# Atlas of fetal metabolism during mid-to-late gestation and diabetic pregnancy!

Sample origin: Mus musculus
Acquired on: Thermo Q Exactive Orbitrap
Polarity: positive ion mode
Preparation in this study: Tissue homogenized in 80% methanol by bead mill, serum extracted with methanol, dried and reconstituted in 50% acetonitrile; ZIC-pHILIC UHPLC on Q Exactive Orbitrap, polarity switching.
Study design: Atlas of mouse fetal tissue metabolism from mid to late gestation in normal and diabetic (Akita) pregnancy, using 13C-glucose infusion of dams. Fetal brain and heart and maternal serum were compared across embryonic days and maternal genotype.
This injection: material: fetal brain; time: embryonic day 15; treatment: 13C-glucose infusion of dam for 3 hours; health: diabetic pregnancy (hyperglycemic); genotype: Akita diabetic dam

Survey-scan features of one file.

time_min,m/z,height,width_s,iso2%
3.93,114.079,6.0e4,25,-
3.93,180.032,4.9e4,32,-
3.93,423.082,3.9e4,35,-
3.93,212.114,3.6e4,58,-
3.93,152.056,3.0e4,32,-
3.93,350.119,2.9e4,48,-
3.93,337.152,2.6e4,13,-
3.93,548.293,2.1e4,19,-
3.93,237.086,2.1e4,19,-
3.93,253.262,1.7e4,19,-
3.93,446.067,1.6e4,35,-
3.93,189.086,1.3e4,39,-
3.98,166.078,2.0e5,22,-
3.98,331.163,1.4e5,16,-
3.98,212.083,1.1e5,115,-
3.98,166.112,1.1e5,9,-
3.98,149.059,9.4e4,22,-
3.98,181.052,7.2e4,32,-
3.98,300.173,5.8e4,35,-
3.98,118.065,5.3e4,22,-
3.98,355.091,5.1e4,25,-
3.98,276.142,4.9e4,29,-
3.98,212.080,4.4e4,45,-
3.98,333.109,4.4e4,22,-
3.98,207.112,4.1e4,19,-
3.98,212.175,3.5e4,55,-
3.98,447.356,3.2e4,22,-
3.98,244.062,3.0e4,19,-
3.98,77.038,2.5e4,16,-
3.98,196.079,2.1e4,115,-
3.98,374.103,2.0e4,26,-
3.98,297.163,1.9e4,19,-
3.98,317.114,1.9e4,16,-
3.98,339.139,1.9e4,22,-
3.98,262.192,1.8e4,32,-
3.98,517.199,1.7e4,16,-
3.98,353.205,1.5e4,29,-
3.98,317.152,1.4e4,32,-
3.98,171.099,1.4e4,35,-
3.98,269.148,1.4e4,16,-
3.98,170.128,1.2e4,16,-
4.04,166.080,2.0e5,13,-
4.04,166.092,1.9e5,19,-
4.04,228.231,1.6e5,42,-
4.04,167.083,1.4e5,19,-
4.04,404.216,1.4e5,22,-
4.04,413.121,1.3e5,42,-
4.04,229.153,1.2e5,45,-
4.04,120.065,9.1e4,45,-
4.04,212.086,9.0e4,108,-
4.04,168.089,8.9e4,22,-
4.04,210.049,8.7e4,25,-
4.04,188.067,8.7e4,19,-
4.04,190.085,6.1e4,22,-
4.04,131.049,5.9e4,22,-
4.04,166.056,5.6e4,22,-
4.04,316.135,5.3e4,35,-
4.04,227.138,4.9e4,42,-
4.04,148.132,4.5e4,19,-
4.04,246.132,4.1e4,121,-
4.04,336.190,3.7e4,29,-
4.04,352.122,3.5e4,39,-
4.04,326.144,3.4e4,35,-
4.04,120.094,3.4e4,22,-
4.04,128.070,3.1e4,102,-
4.04,472.179,3.1e4,16,-
4.04,324.127,2.9e4,48,-
4.04,120.077,2.7e4,19,-
4.04,171.137,2.7e4,181,-
4.04,107.049,2.2e4,16,-
4.04,421.135,2.2e4,22,-
4.04,332.143,2.0e4,19,-
4.04,91.054,2.0e4,25,-
4.04,357.163,1.9e4,19,-
4.04,526.215,1.9e4,16,-
4.04,74.097,1.7e4,99,-
4.04,383.179,1.7e4,13,-
4.04,178.035,1.6e4,65,-
4.04,129.065,1.6e4,67,-
4.04,297.143,1.6e4,16,-
4.04,652.372,1.3e4,16,-
4.04,172.109,1.3e4,26,-
4.09,132.101,1.7e5,10,-
4.09,166.093,1.5e5,22,-
4.09,212.128,1.2e5,64,-
4.09,166.028,1.0e5,29,-
4.09,166.141,7.6e4,25,-
4.09,184.117,5.6e4,29,-
4.09,166.059,5.1e4,32,-
4.09,166.115,5.1e4,13,-
4.09,236.111,3.9e4,42,-
4.09,212.136,3.2e4,71,-
4.09,245.075,2.8e4,19,-
4.09,212.052,2.7e4,87,-
4.09,255.089,2.7e4,36,-
4.09,437.167,2.6e4,29,-
4.09,180.101,2.3e4,96,-
4.09,253.092,2.0e4,61,-
4.09,274.174,2.0e4,29,-
4.09,138.054,1.7e4,48,-
4.09,225.133,1.4e4,45,-
4.09,456.234,1.4e4,32,-
4.09,117.066,1.3e4,33,-
4.09,505.239,1.3e4,19,-
4.09,114.073,1.3e4,19,-
4.09,212.341,1.1e4,19,-
4.14,252.123,6.2e4,26,-
4.14,166.096,6.0e4,22,-
4.14,166.101,5.3e4,22,-
4.14,139.097,5.2e4,19,-
4.14,330.057,4.4e4,29,-
4.14,212.116,3.6e4,19,-
4.14,329.082,2.4e4,23,-
4.14,269.073,2.1e4,33,-
4.14,248.063,2.1e4,26,-
4.14,362.083,1.9e4,29,-
4.14,251.053,1.3e4,23,-
4.14,505.218,1.1e4,22,-
4.20,119.070,8.1e4,23,-
4.20,478.144,4.4e4,33,-
4.20,258.079,3.9e4,23,-
4.20,200.127,3.6e4,55,-
4.20,159.062,3.3e4,16,-
4.20,189.072,3.3e4,23,-
4.20,167.036,2.3e4,16,-
4.20,253.128,2.3e4,32,-
4.20,201.122,2.3e4,51,-
4.20,302.158,2.2e4,13,-
4.20,101.060,2.0e4,20,-
4.20,298.165,1.8e4,16,-
4.20,320.094,1.5e4,19,-
4.20,122.081,1.4e4,32,-
4.25,250.103,4.0e4,16,-
4.25,137.064,3.3e4,29,-
4.25,254.139,3.2e4,16,-
4.25,231.107,2.5e4,26,-
4.25,208.097,2.4e4,16,-
4.25,164.037,2.1e4,26,-
4.31,299.162,1.6e5,13,-
4.31,224.113,1.1e5,17,-
4.31,148.096,6.9e4,32,-
4.31,326.205,4.7e4,13,-
4.31,307.184,4.3e4,13,-
4.31,137.039,3.8e4,17,-
4.31,212.111,2.5e4,58,-
4.31,154.072,2.2e4,20,-
4.31,178.085,2.0e4,32,-
4.31,232.128,1.9e4,39,-
4.31,252.047,1.5e4,51,-
4.31,137.035,1.5e4,13,-
4.31,362.118,1.5e4,13,-
4.36,132.060,1.4e5,14,-
4.36,200.236,1.2e5,42,-
4.36,88.067,1.0e5,17,-
4.36,88.079,7.8e4,13,-
4.36,88.054,6.1e4,17,-
4.36,268.174,5.1e4,20,-
4.36,129.102,4.9e4,23,-
4.36,601.330,4.2e4,42,-
4.36,89.073,4.0e4,14,-
4.36,212.012,3.4e4,77,-
4.36,204.042,3.2e4,48,-
4.36,144.120,2.6e4,32,-
4.36,384.174,2.2e4,29,-
4.36,293.169,1.9e4,32,-
4.36,438.194,1.8e4,13,-
4.36,264.106,1.6e4,16,-
4.36,201.086,1.5e4,23,-
4.36,151.111,1.2e4,26,-
4.42,193.094,1.3e5,76,-
4.42,175.001,1.2e5,38,-
4.42,132.110,1.1e5,17,-
4.42,212.125,9.1e4,17,-
4.42,138.042,8.9e4,26,-
4.42,132.089,7.8e4,17,-
4.42,295.064,6.4e4,32,-
4.42,88.084,6.3e4,17,-
4.42,176.065,5.4e4,32,-
4.42,176.091,5.0e4,118,-
4.42,118.050,4.8e4,26,-
4.42,409.065,3.3e4,26,-
4.42,161.091,3.1e4,32,-
4.42,202.070,3.1e4,29,-
4.42,350.142,2.3e4,32,-
4.42,255.132,1.9e4,26,-
4.48,231.073,1.9e5,29,-
4.48,192.064,1.4e5,29,-
4.48,222.106,1.0e5,29,-
4.48,345.128,9.6e4,23,-
4.48,168.076,7.8e4,29,-
4.48,420.177,7.1e4,26,-
4.48,136.075,5.9e4,29,-
4.48,307.149,5.1e4,29,-
4.48,267.132,5.0e4,45,-
4.48,137.027,4.9e4,29,-
4.48,184.060,4.7e4,29,-
4.48,197.980,4.3e4,26,-
4.48,427.179,3.8e4,16,-
4.48,210.078,3.7e4,42,-
4.48,387.084,3.1e4,26,-
4.48,175.998,3.1e4,26,-
4.48,233.112,2.5e4,48,-
4.48,269.136,2.4e4,26,-
4.48,416.324,2.4e4,32,-
4.48,113.054,2.0e4,26,-
4.48,389.200,1.8e4,19,-
4.48,146.164,1.4e4,26,-
4.53,350.190,2.1e5,32,-
4.53,132.142,1.5e5,35,-
4.53,198.086,1.2e5,26,-
4.53,204.199,1.0e5,16,-
4.53,132.122,8.1e4,26,-
4.53,307.091,4.1e4,23,-
4.53,413.139,3.9e4,35,-
4.53,413.371,3.6e4,32,-
4.53,377.115,3.6e4,23,-
4.53,416.203,3.5e4,26,-
4.53,144.083,2.9e4,35,-
4.53,197.077,2.8e4,19,-
4.53,285.110,2.6e4,16,-
4.53,273.082,2.3e4,26,-
4.53,174.054,2.3e4,23,-
4.53,452.164,2.0e4,22,-
4.53,141.113,1.9e4,55,-
4.53,247.047,1.9e4,19,-
4.58,76.076,1.9e5,29,-
4.58,205.120,1.5e5,13,-
4.58,200.175,1.4e5,22,-
4.58,133.099,1.4e5,44,-
4.58,190.081,1.0e5,25,-
4.58,102.066,9.4e4,28,-
4.58,204.161,9.4e4,19,-
4.58,342.309,7.9e4,22,-
4.58,322.159,6.1e4,29,-
4.58,364.134,3.8e4,19,-
4.58,121.057,3.3e4,16,-
4.58,366.210,3.0e4,29,-
4.58,189.096,2.5e4,19,-
4.58,256.095,2.3e4,26,-
4.58,328.130,2.2e4,23,-
4.58,156.065,2.0e4,35,-
4.58,325.142,1.6e4,42,-
4.63,187.107,1.3e5,35,-
4.63,85.028,1.2e5,19,-
4.63,132.094,1.2e5,35,-
4.63,132.090,8.2e4,25,-
4.63,133.107,8.1e4,38,-
4.63,514.309,7.5e4,38,-
4.63,257.052,7.2e4,32,-
4.63,132.093,6.7e4,39,-
4.63,145.049,5.8e4,38,-
4.63,244.088,3.1e4,23,-
4.63,262.127,3.0e4,44,-
4.63,444.267,2.4e4,32,-
4.63,135.066,2.2e4,146,-
4.63,107.967,2.0e4,12,-
4.68,204.150,2.1e5,32,13
4.68,205.120,1.6e5,19,-
4.68,204.141,1.2e5,22,-
4.68,117.138,1.1e5,22,-
4.68,204.100,1.0e5,12,-
4.68,132.112,9.7e4,38,-
4.68,204.083,9.3e4,28,-
4.68,122.069,5.8e4,19,-
4.68,204.355,4.6e4,28,-
4.68,173.127,4.2e4,35,-
4.68,319.053,2.8e4,25,-
4.68,263.195,2.7e4,26,-
4.68,444.235,2.3e4,19,-
4.68,282.144,2.0e4,35,-
4.68,371.215,1.5e4,16,-
4.68,95.060,1.3e4,19,-
4.74,204.156,2.4e5,19,11
4.74,132.119,2.2e5,9,-
4.74,130.049,2.0e5,48,-
4.74,320.180,1.8e5,25,-
4.74,312.109,1.4e5,38,-
4.74,119.083,1.4e5,16,-
4.74,204.135,1.3e5,32,-
4.74,186.111,1.1e5,34,-
4.74,132.108,1.0e5,42,-
4.74,217.117,8.7e4,37,-
4.74,204.146,7.9e4,16,-
4.74,202.118,5.9e4,34,-
4.74,227.041,3.5e4,25,-
4.74,152.070,2.6e4,22,-
4.74,394.187,2.0e4,77,-
4.79,211.068,2.4e5,28,-
4.79,204.088,2.3e5,29,-
4.79,204.130,2.2e5,32,-
4.79,204.094,1.7e5,22,-
4.79,118.097,9.7e4,22,-
4.79,204.138,8.4e4,35,-
4.79,204.104,7.6e4,29,-
4.79,334.091,6.4e4,31,-
4.79,117.984,6.2e4,22,-
4.79,368.146,4.7e4,16,-
4.79,193.154,3.8e4,16,-
4.79,321.200,3.6e4,25,-
4.79,191.093,3.5e4,28,-
4.79,203.890,3.0e4,22,-
4.79,416.025,2.0e4,32,-
4.79,327.164,1.9e4,31,-
4.84,118.068,1.7e5,18,-
4.84,150.077,1.7e5,9,-
4.84,118.095,1.3e5,16,-
4.84,118.104,1.2e5,16,-
4.84,150.050,1.1e5,25,-
4.84,118.078,1.1e5,16,-
4.84,132.081,8.4e4,47,-
4.84,338.136,7.9e4,22,-
4.84,150.063,7.7e4,28,-
4.84,209.068,7.0e4,73,-
4.84,132.112,5.5e4,31,-
4.84,150.072,3.8e4,12,-
4.84,172.039,3.5e4,16,-
4.84,286.157,3.2e4,35,-
4.84,405.156,2.8e4,28,-
4.84,194.097,1.4e4,22,-
4.89,291.068,2.3e5,22,-
4.89,204.044,7.2e4,19,-
4.89,400.180,5.9e4,28,-
4.89,445.162,5.7e4,80,-
4.89,388.187,5.3e4,28,-
4.89,197.058,3.8e4,28,-
4.89,204.203,3.2e4,28,-
4.89,288.190,2.5e4,25,-
4.89,171.099,2.2e4,19,-
4.89,159.076,2.1e4,53,-
4.89,74.023,1.8e4,19,-
4.95,213.122,2.4e5,76,-
4.95,280.137,2.3e5,41,-
4.95,150.078,1.8e5,28,-
4.95,118.075,1.4e5,25,-
4.95,235.164,1.3e5,25,-
4.95,151.057,1.3e5,25,-
4.95,118.103,1.2e5,25,-
4.95,150.036,9.8e4,31,-
4.95,307.042,9.8e4,25,-
4.95,194.021,5.8e4,18,-
4.95,117.983,5.6e4,19,-
4.95,118.188,5.6e4,31,-
4.95,418.136,5.4e4,19,-
4.95,172.059,5.0e4,34,-
4.95,176.138,4.7e4,31,-
4.95,150.042,4.3e4,22,-
4.95,272.072,3.6e4,22,-
4.95,150.046,3.5e4,25,-
4.95,201.195,3.3e4,19,-
4.95,150.082,3.2e4,22,-
4.95,155.044,3.1e4,35,-
4.95,420.194,2.9e4,66,-
4.95,354.146,2.5e4,16,-
4.95,354.131,2.4e4,19,-
4.95,174.148,2.1e4,25,-
4.95,290.267,2.0e4,121,-
4.95,146.164,1.8e4,16,-
5.00,243.052,2.2e5,19,-
5.00,118.121,2.2e5,16,-
5.00,150.038,1.9e5,19,-
5.00,118.093,1.5e5,28,-
5.00,119.016,1.1e5,25,-
5.00,250.091,1.0e5,34,-
5.00,341.133,8.1e4,22,-
5.00,136.042,7.8e4,25,-
5.00,205.066,6.6e4,22,-
5.00,375.200,6.5e4,22,-
5.00,151.054,6.2e4,28,-
5.00,423.180,6.1e4,199,-
5.00,201.086,5.6e4,22,-
5.00,106.050,4.9e4,25,-
5.00,102.055,4.9e4,28,-
5.00,249.059,4.6e4,16,-
5.00,372.149,4.4e4,34,-
5.00,174.123,3.6e4,28,-
5.00,431.166,3.0e4,12,-
5.00,293.152,2.9e4,44,-
5.00,124.096,2.7e4,66,-
5.00,170.041,2.6e4,22,-
5.00,130.064,2.5e4,22,-
5.00,141.113,2.1e4,47,-
5.00,184.063,1.9e4,31,-
5.00,152.127,1.8e4,47,-
5.05,473.175,2.0e5,22,-
5.05,132.060,1.0e5,34,-
5.05,150.008,1.0e5,25,-
5.05,118.065,8.3e4,28,-
5.05,227.063,7.8e4,31,-
5.05,170.059,6.7e4,28,-
5.05,176.127,6.0e4,34,-
5.05,230.148,5.8e4,22,-
5.05,205.105,4.8e4,19,-
5.05,393.174,3.8e4,19,-
5.10,146.059,2.3e5,28,-
5.10,144.080,1.3e5,28,-
5.10,159.091,1.1e5,28,-
5.10,182.047,5.7e4,22,-
5.10,206.093,5.2e4,25,-
5.10,270.090,5.0e4,31,-
5.10,308.158,4.2e4,28,-
